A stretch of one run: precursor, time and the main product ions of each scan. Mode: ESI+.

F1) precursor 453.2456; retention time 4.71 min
TALL: 453.245
MEDIUM: 451.265
SHORT: 109.066 135.081 137.096 163.113 181.038 209.058 209.120 221.116 227.130 291.152 335.192 439.331

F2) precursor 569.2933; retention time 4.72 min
TALL: 569.294
MEDIUM: 96.114 139.073 151.111 211.098 227.125 273.154 279.148 381.187 396.200 409.217 566.373 567.311 567.348

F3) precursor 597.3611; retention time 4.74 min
TALL: 595.339 597.361
MEDIUM: 143.086 147.118 166.099 171.096 208.110 211.092 234.184 241.090 351.215 381.177 393.231 409.254

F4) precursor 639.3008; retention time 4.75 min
TALL: 639.303
MEDIUM: 125.096 163.117 211.091 423.240 437.211 451.198 637.328 637.342 637.376
SHORT: 142.086 171.103 409.243 453.207

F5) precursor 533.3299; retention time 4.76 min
TALL: 107.083 125.095 171.100 184.076 245.139 351.180 417.234 497.330 531.297
MEDIUM: 111.079 214.113 265.149 293.138 317.178

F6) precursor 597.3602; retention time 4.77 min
TALL: 597.356
MEDIUM: 125.096 209.070 267.160 379.203 439.244 594.337 595.336
SHORT: 167.106 219.103 227.125 237.157 347.146 365.185

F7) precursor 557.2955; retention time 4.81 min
TALL: 105.070 107.087 119.083 125.098 151.919 227.058 227.125 228.128 277.176 319.186 419.232 460.291 543.341 555.308

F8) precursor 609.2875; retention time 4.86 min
TALL: 607.345 609.294
MEDIUM: 119.083 123.081 171.110 199.110 211.065 211.095 213.109 351.165 421.184 435.199 591.302 606.387

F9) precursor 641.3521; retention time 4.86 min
TALL: 639.345 641.347
MEDIUM: 137.099 139.113 159.085 171.103 184.076 227.128 319.153 361.246 383.208 409.219 638.402 639.299

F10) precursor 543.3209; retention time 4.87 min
TALL: 123.084 161.120 191.104 245.141 247.093 251.205 261.110 265.183 305.154 321.169 345.185 501.321 541.279 541.324

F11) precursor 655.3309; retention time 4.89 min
TALL: 653.351 655.333
MEDIUM: 227.129 437.211 467.224
SHORT: 95.083 123.084 125.092 211.092 241.108 309.093 465.207 609.326 610.323

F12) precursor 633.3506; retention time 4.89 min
TALL: 125.095 227.128 633.353
MEDIUM: 109.100 171.101 172.103 228.133 245.140 397.229 399.241 415.227 427.232 445.248 631.357

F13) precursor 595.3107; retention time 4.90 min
TALL: 595.312
MEDIUM: 209.079 379.206 407.199 409.218 435.200 575.327 593.332
SHORT: 165.090 183.103 191.101 211.091 249.106 279.160

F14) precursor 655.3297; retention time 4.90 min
TALL: 655.334
MEDIUM: 109.100 125.098 211.101 405.231 411.244 455.229 467.226 594.323 609.321 638.312 652.362 653.334 653.365

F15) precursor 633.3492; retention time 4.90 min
TALL: 171.103 227.127
MEDIUM: 97.103 109.102 125.094 143.112 193.082 207.099 265.140 381.223 419.280 445.258 517.281 631.344

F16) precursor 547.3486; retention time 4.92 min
TALL: 97.102 171.105 191.105 217.143 359.245 369.227 387.237 545.299 545.344
MEDIUM: 125.095 153.088 213.115 245.135 363.205

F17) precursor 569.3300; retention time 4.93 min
TALL: 569.332
MEDIUM: 211.091 353.186 409.222 566.360 567.303 567.322 567.341
SHORT: 171.081 171.105 183.102 189.128 223.129 381.228

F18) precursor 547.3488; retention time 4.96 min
TALL: 545.343 547.356
MEDIUM: 177.088 191.101 193.114 217.153 227.126 259.136 321.175 333.204 363.214 387.242 391.213 529.282

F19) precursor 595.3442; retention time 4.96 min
TALL: 595.341
MEDIUM: 151.107 181.086 209.074 211.093 349.196 351.212 377.197 379.201 395.211 407.231 593.321
SHORT: 147.083 321.172

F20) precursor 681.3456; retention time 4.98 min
TALL: 679.463 681.341
MEDIUM: 163.112 179.106 184.073 211.091 267.118 311.140 365.196 370.206 401.232 493.238 678.378 679.333

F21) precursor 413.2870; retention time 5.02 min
TALL: 101.923 111.045 119.087 123.840 145.062 146.099 159.080 176.064 187.154 213.054 258.170 293.292 347.250 368.170

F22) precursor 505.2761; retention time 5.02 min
TALL: 317.173 503.299 505.277
MEDIUM: 267.151 318.176
SHORT: 157.103 175.116 261.103 298.130 319.190 331.148 333.167 363.178 503.262

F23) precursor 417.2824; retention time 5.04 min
TALL: 417.281
SHORT: 93.068 123.080 137.113 143.058 145.102 185.090 208.139 249.144 261.147 277.196 293.244 333.220 335.163

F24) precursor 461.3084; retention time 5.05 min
TALL: 461.309
MEDIUM: 245.137
SHORT: 125.092 129.007 140.060 145.101 171.103 193.117 227.128 246.153 316.160 403.231 417.255 459.257

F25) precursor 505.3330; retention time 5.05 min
TALL: 317.173 505.332
MEDIUM: 318.179 503.293 503.319
SHORT: 96.994 135.081 145.125 167.818 225.162 290.225 319.179 333.206 363.213

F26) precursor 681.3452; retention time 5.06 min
TALL: 681.347
MEDIUM: 184.075 211.092 267.121 493.239 679.333
SHORT: 119.089 125.097 163.113 191.099 268.124 293.189 438.217 494.241

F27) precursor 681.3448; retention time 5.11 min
TALL: 681.347
MEDIUM: 493.241
SHORT: 125.097 135.079 209.114 227.129 267.119 268.125 305.136 423.227 437.216 494.248 679.364 679.437

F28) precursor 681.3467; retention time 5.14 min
TALL: 681.345
MEDIUM: 107.085 109.098 111.078 159.108 267.118 283.149 365.134 365.195 455.216 493.238 678.393 679.359 679.426

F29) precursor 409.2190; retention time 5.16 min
TALL: 409.222
MEDIUM: 135.081 407.243
SHORT: 107.087 119.026 123.085 150.070 159.103 180.007 233.115 269.134 331.188 391.207 407.274

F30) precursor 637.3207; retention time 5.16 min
TALL: 635.378 637.321
MEDIUM: 123.120 125.092 199.149 211.095 239.130 247.171 321.204 373.248 391.211 392.218 449.215 635.428

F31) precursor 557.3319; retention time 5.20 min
TALL: 107.086 161.097 177.135 227.130 321.195 555.361
MEDIUM: 171.104 183.099 211.119 245.143 270.160 314.218 359.244 484.317

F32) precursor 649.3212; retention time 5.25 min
TALL: 647.342 649.327
MEDIUM: 133.100 193.091 209.115 227.071 241.041 245.132 249.107 293.172 423.200 461.211 646.390 647.400

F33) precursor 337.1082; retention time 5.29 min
TALL: 337.105
MEDIUM: 160.987 178.998
SHORT: 105.032 135.084 149.058 167.079 213.783 240.100 255.179 257.005 319.188 335.173 335.250

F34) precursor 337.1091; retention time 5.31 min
TALL: 105.032 160.994
MEDIUM: 65.884 68.032 142.079 147.974 147.994 149.057 165.992 178.994 185.079 197.012 251.276 317.168

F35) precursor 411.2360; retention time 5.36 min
TALL: 411.235
MEDIUM: 133.069 409.261
SHORT: 121.102 134.100 135.083 135.168 165.070 165.095 193.159 217.166 225.183 269.164 336.240

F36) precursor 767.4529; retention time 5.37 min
TALL: 767.448
MEDIUM: 125.099 227.126 353.232 395.268 437.218 529.272 579.358 764.413 765.439
SHORT: 171.093 393.216 397.215 563.341

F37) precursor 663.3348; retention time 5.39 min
TALL: 663.335
MEDIUM: 171.106 227.128 249.112 339.250 347.182 351.209 475.226 661.403
SHORT: 145.104 164.121 209.119 336.223 437.212

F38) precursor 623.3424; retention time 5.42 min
TALL: 623.342
MEDIUM: 253.140 339.253 435.235 436.233 621.362 621.372 621.397 621.408
SHORT: 209.114 211.093 437.221 453.264 620.399

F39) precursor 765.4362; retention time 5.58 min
TALL: 765.428
MEDIUM: 147.117 211.098 227.128 351.208 353.189 353.238 437.213 577.343 579.337 763.438
SHORT: 279.153 349.201 762.402

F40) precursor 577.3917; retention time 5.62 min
TALL: 577.392
MEDIUM: 227.124 575.339
SHORT: 228.135 267.158 275.125 277.178 291.191 292.191 295.181 319.154 363.219 419.238 421.218

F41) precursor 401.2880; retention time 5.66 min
TALL: 401.287
SHORT: 66.899 108.023 121.064 155.078 156.085 157.000 159.048 181.054 209.044 283.265 284.278 286.096 365.177

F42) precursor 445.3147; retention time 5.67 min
TALL: 445.313
SHORT: 106.036 122.079 129.071 158.079 178.033 183.112 197.126 227.061 237.982 245.112 269.115 289.216 375.278

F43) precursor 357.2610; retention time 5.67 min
TALL: 357.263
SHORT: 115.055 143.863 145.072 147.115 158.064 163.073 163.154 174.065 175.113 178.819 286.144 291.157 355.165

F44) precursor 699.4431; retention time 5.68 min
TALL: 699.443
SHORT: 133.098 211.094 260.169 415.230 493.337 500.306 511.340 512.338 599.403 681.429 696.414 697.387 697.428

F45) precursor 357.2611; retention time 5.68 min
TALL: 357.260
SHORT: 105.032 106.070 108.054 110.076 130.091 139.005 149.097 153.044 156.087 167.068 171.032 259.078 314.260

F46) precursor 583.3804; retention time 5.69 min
TALL: 583.384
MEDIUM: 107.086 137.094 145.108 339.245 393.219 395.242 395.275 396.290 581.353
SHORT: 206.139 317.203 580.308 580.349

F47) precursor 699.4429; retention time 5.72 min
TALL: 699.441
MEDIUM: 697.427
SHORT: 107.086 125.093 157.084 227.128 271.124 359.211 361.199 365.133 366.134 539.380 681.437 697.384

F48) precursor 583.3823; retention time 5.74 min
TALL: 581.363 583.382
MEDIUM: 365.132
SHORT: 109.103 158.076 171.103 213.123 285.136 301.173 339.245 366.135 441.254 466.243 580.367

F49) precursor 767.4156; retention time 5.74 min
TALL: 767.423
MEDIUM: 149.097 177.088 184.071 209.114 265.140 353.197 369.206 393.261 427.231 429.244 449.250 497.324 765.434

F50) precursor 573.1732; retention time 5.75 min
TALL: 573.173
SHORT: 121.098 149.099 162.821 189.089 227.124 233.080 291.192 348.173 381.089 385.223 451.137 570.365 571.329

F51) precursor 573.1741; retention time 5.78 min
TALL: 573.173
SHORT: 106.064 161.134 227.129 233.078 277.183 293.204 303.190 315.191 335.192 365.238 431.256 451.137 559.324

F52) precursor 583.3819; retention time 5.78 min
TALL: 581.368 583.378
MEDIUM: 95.083 105.072 121.100 125.093 131.085 151.074 163.082 165.095 277.218 317.183 395.283 580.348

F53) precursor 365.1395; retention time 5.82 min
TALL: 365.138
SHORT: 68.034 105.034 106.042 129.068 160.995 162.796 162.852 181.089 216.089 218.122 243.100 299.344 327.155

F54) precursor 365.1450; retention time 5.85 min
TALL: 105.035 243.102
MEDIUM: 106.038 161.996 163.071 215.212 244.101 254.185
SHORT: 116.064 144.091 146.082 178.999 186.116 190.142

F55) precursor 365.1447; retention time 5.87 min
TALL: 105.031 243.099
MEDIUM: 160.992 163.075 179.005 244.102
SHORT: 105.061 162.006 167.874 197.017 202.023 230.163 306.065 329.720

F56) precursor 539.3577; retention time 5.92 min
TALL: 539.356
MEDIUM: 118.914 119.852 149.138 159.140 171.105 178.115 191.142 230.103 280.101 353.206 365.140 443.212 537.330

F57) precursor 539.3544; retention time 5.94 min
TALL: 539.356
MEDIUM: 537.333
SHORT: 95.049 147.117 155.101 159.085 179.087 181.129 251.138 265.143 299.164 339.196 351.200 536.349

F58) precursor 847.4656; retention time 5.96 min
TALL: 847.462
MEDIUM: 429.179 591.221
SHORT: 181.126 497.307 503.290 509.382 536.299 592.227 659.363 685.414 843.537 844.513 845.484

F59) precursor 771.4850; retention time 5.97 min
TALL: 771.484
SHORT: 142.938 191.103 243.121 277.176 283.020 331.169 435.209 479.276 487.231 685.375 686.383 769.432 769.473

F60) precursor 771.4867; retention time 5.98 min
TALL: 771.487
SHORT: 155.069 170.084 171.103 183.109 227.128 243.123 271.153 285.019 315.175 331.176 435.218 487.230 685.375

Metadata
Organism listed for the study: Homo sapiens
Acquired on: maXis
Preparation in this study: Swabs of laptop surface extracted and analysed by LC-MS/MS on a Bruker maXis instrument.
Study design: Swab samples were collected from a laptop surface and analysed by LC-MS/MS to profile surface chemistry.
Sample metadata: material: laptop surface swab; setting: laptop surface
Dataset: laptop v3
Keywords: Laptop
Accession: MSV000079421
